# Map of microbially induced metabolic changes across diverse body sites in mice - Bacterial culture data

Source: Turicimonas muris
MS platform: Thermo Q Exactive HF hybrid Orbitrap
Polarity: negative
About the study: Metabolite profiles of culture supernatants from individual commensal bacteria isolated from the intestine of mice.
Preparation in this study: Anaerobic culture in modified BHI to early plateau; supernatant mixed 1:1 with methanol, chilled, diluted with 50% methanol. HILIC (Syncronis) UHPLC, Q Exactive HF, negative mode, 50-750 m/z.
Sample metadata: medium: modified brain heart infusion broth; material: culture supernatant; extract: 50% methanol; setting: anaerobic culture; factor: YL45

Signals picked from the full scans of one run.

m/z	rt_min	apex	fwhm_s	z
440.249	8.08	8.6e4	4	1
472.239	8.08	5.8e4	3	-
548.245	8.08	3.6e4	3	-
544.242	8.08	3.5e4	4	1
403.197	8.08	2.6e4	2	-
303.062	8.08	2.4e4	3	-
112.963	8.08	2.3e4	7	-
427.218	8.08	2.0e4	4	1
526.286	8.08	1.4e4	2	-
350.134	8.08	1.2e4	2	-
208.082	8.08	1.1e4	5	-
250.093	8.09	8.0e4	6	1
157.872	8.09	5.6e4	4	-
134.865	8.09	4.7e4	7	-
360.176	8.09	2.9e4	4	-
293.161	8.09	2.0e4	4	-
267.095	8.10	6.8e4	2	-
134.864	8.10	6.5e4	7	-
301.150	8.10	3.6e4	4	1
439.218	8.10	2.9e4	4	1
454.265	8.10	2.8e4	4	-
386.153	8.10	2.7e4	3	-
302.134	8.10	1.7e4	3	-
253.079	8.10	1.7e4	3	-
417.234	8.10	1.4e4	5	-
305.074	8.10	1.2e4	4	-
264.109	8.12	9.6e4	3	-
241.079	8.12	7.1e4	3	-
447.190	8.12	5.1e4	4	-
473.223	8.12	2.0e4	4	-
356.142	8.12	1.5e4	4	-
459.244	8.12	1.1e4	6	-
237.087	8.13	1.1e5	5	1
312.116	8.13	4.7e4	5	-
349.160	8.13	2.3e4	11	-
326.132	8.14	8.8e4	5	1
293.113	8.14	7.0e4	3	-
277.085	8.14	6.6e4	4	1
435.198	8.14	6.1e4	2	-
360.187	8.14	5.4e4	3	-
198.049	8.14	4.9e4	3	-
174.076	8.14	4.8e4	3	-
505.195	8.14	4.6e4	2	-
242.125	8.14	2.3e4	3	-
308.124	8.14	1.7e4	5	-
526.213	8.14	1.5e4	3	-
286.077	8.14	1.4e4	23	-
259.142	8.14	1.4e4	5	-
403.218	8.14	1.2e4	7	-
346.160	8.15	7.9e4	3	1
309.108	8.15	4.9e4	2	-
373.171	8.15	3.2e4	4	-
146.923	8.15	3.1e4	76	-
402.197	8.15	2.5e4	2	-
386.203	8.15	2.5e4	3	-
275.069	8.15	2.0e4	3	-
112.963	8.15	1.9e4	14	-
306.111	8.15	1.8e4	4	-
142.981	8.15	1.3e4	23	-
640.328	8.17	8.0e4	3	1
187.108	8.17	7.3e4	5	-
306.093	8.17	5.7e4	32	1
343.197	8.17	2.3e4	5	-
642.286	8.17	2.1e4	2	-
415.182	8.17	2.1e4	5	1
342.126	8.17	1.4e4	6	-
477.281	8.17	1.3e4	5	-
575.336	8.17	1.2e4	4	-
329.181	8.18	1.0e5	3	-
267.097	8.18	7.7e4	2	1
388.171	8.18	7.5e4	4	1
360.176	8.18	5.6e4	3	1
387.187	8.18	4.3e4	4	1
348.122	8.18	3.0e4	4	-
187.996	8.18	1.7e4	3	-
338.134	8.18	1.6e4	4	-
292.139	8.18	1.5e4	48	-
300.191	8.18	1.4e4	4	-
385.135	8.18	1.2e4	4	-
216.048	8.19	6.2e4	3	-
187.072	8.19	2.9e4	4	-
144.027	8.19	2.7e4	3	-
421.181	8.19	2.1e4	5	1
240.009	8.19	1.7e4	3	-
211.033	8.19	1.5e4	3	-
472.239	8.19	1.4e4	7	-
230.113	8.20	5.3e4	3	-
375.187	8.20	3.1e4	6	1
277.121	8.20	2.7e4	4	-
359.192	8.20	2.2e4	5	-
372.137	8.20	1.6e4	4	-
445.228	8.20	1.5e4	8	1
470.260	8.20	1.4e4	3	-
248.904	8.20	1.4e4	29	-
398.202	8.20	1.2e4	5	-
256.129	8.22	8.7e4	3	-
355.197	8.22	7.4e4	3	1
379.170	8.22	2.6e4	5	1
182.056	8.22	1.8e4	3	-
566.255	8.22	1.7e4	3	-
231.097	8.22	1.7e4	3	-
273.108	8.22	1.6e4	4	-
343.124	8.22	1.5e4	3	-
452.249	8.22	1.3e4	3	-
503.174	8.22	1.2e4	5	-
457.228	8.22	1.1e4	6	-
271.090	8.23	9.4e4	3	-
412.218	8.23	4.7e4	7	1
594.250	8.23	3.9e4	4	-
302.134	8.23	3.4e4	5	-
704.305	8.23	3.1e4	5	1
131.046	8.23	2.0e4	4	-
494.221	8.23	1.7e4	4	-
389.202	8.23	1.3e4	4	-
337.150	8.23	1.3e4	3	-
458.224	8.24	2.7e4	3	-
369.137	8.24	2.5e4	3	-
482.163	8.24	1.9e4	3	-
429.161	8.24	1.8e4	2	-
486.255	8.24	1.5e4	3	-
642.321	8.24	1.3e4	5	1
388.171	8.25	4.2e4	3	-
498.255	8.25	1.8e4	3	-
502.773	8.25	1.6e4	3	-
294.108	8.25	1.5e4	2	-
372.187	8.25	1.4e4	4	-
740.321	8.25	1.2e4	5	1
346.160	8.27	9.2e4	6	1
230.113	8.27	3.0e4	3	-
224.076	8.27	1.1e4	6	-
323.027	8.28	6.1e4	4	-
328.111	8.28	6.0e4	3	-
332.145	8.28	5.2e4	5	1
116.920	8.28	4.2e4	5	-
331.161	8.28	4.2e4	6	1
484.239	8.28	3.6e4	6	1
477.281	8.28	2.9e4	4	1
171.077	8.28	2.4e4	3	-
312.116	8.28	2.2e4	4	-
248.959	8.28	1.8e4	8	-
270.119	8.28	1.5e4	3	-
420.197	8.28	1.5e4	4	-
167.996	8.28	1.1e4	4	-
663.299	8.28	1.1e4	6	-
128.877	8.29	1.1e5	4	-
164.835	8.29	1.0e5	4	-
258.914	8.29	9.2e4	3	-
187.941	8.29	8.4e4	4	-
134.864	8.29	7.7e4	3	-
182.896	8.29	7.7e4	4	-
144.943	8.29	6.0e4	3	-
134.865	8.29	4.5e4	3	-
326.828	8.29	4.4e4	4	3
90.933	8.29	3.9e4	3	-
362.874	8.29	3.8e4	3	1
138.906	8.29	3.8e4	4	-
189.931	8.29	3.7e4	3	-
390.868	8.29	3.7e4	3	-
194.923	8.29	3.5e4	4	-
148.918	8.29	3.3e4	3	-
232.931	8.29	3.2e4	4	-
349.865	8.29	3.2e4	4	-
511.265	8.29	3.1e4	3	1
136.862	8.29	3.0e4	4	-
569.291	8.29	3.0e4	3	-
191.928	8.29	2.8e4	4	-
174.864	8.29	2.6e4	4	-
299.918	8.29	2.5e4	4	-
317.019	8.29	1.9e4	4	-
326.902	8.29	1.8e4	4	-
229.936	8.29	1.7e4	4	-
510.216	8.29	1.5e4	4	-
230.012	8.29	1.3e4	4	-
573.265	8.29	1.3e4	5	-
92.929	8.29	1.1e4	6	-
559.271	8.31	9.6e4	3	1
257.074	8.31	5.1e4	3	-
92.920	8.31	2.7e4	4	-
404.844	8.31	2.0e4	4	-
334.862	8.31	1.7e4	4	-
187.006	8.31	1.6e4	4	-
374.155	8.32	1.2e5	3	1
168.027	8.32	1.2e5	3	-
301.150	8.32	8.1e4	3	-
514.249	8.32	5.7e4	3	-
380.228	8.32	4.2e4	6	1
236.014	8.32	4.2e4	3	-
560.255	8.32	4.1e4	3	1
216.098	8.32	3.0e4	2	-
309.108	8.32	2.9e4	2	-
406.181	8.32	2.8e4	4	-
340.197	8.32	2.4e4	4	-
405.197	8.32	2.2e4	3	-
165.018	8.32	2.1e4	4	-
361.171	8.32	1.9e4	4	-
296.064	8.32	1.9e4	14	-
399.270	8.32	1.8e4	3	-
573.286	8.32	1.8e4	4	-
417.197	8.32	1.8e4	3	-
645.307	8.32	1.5e4	6	-
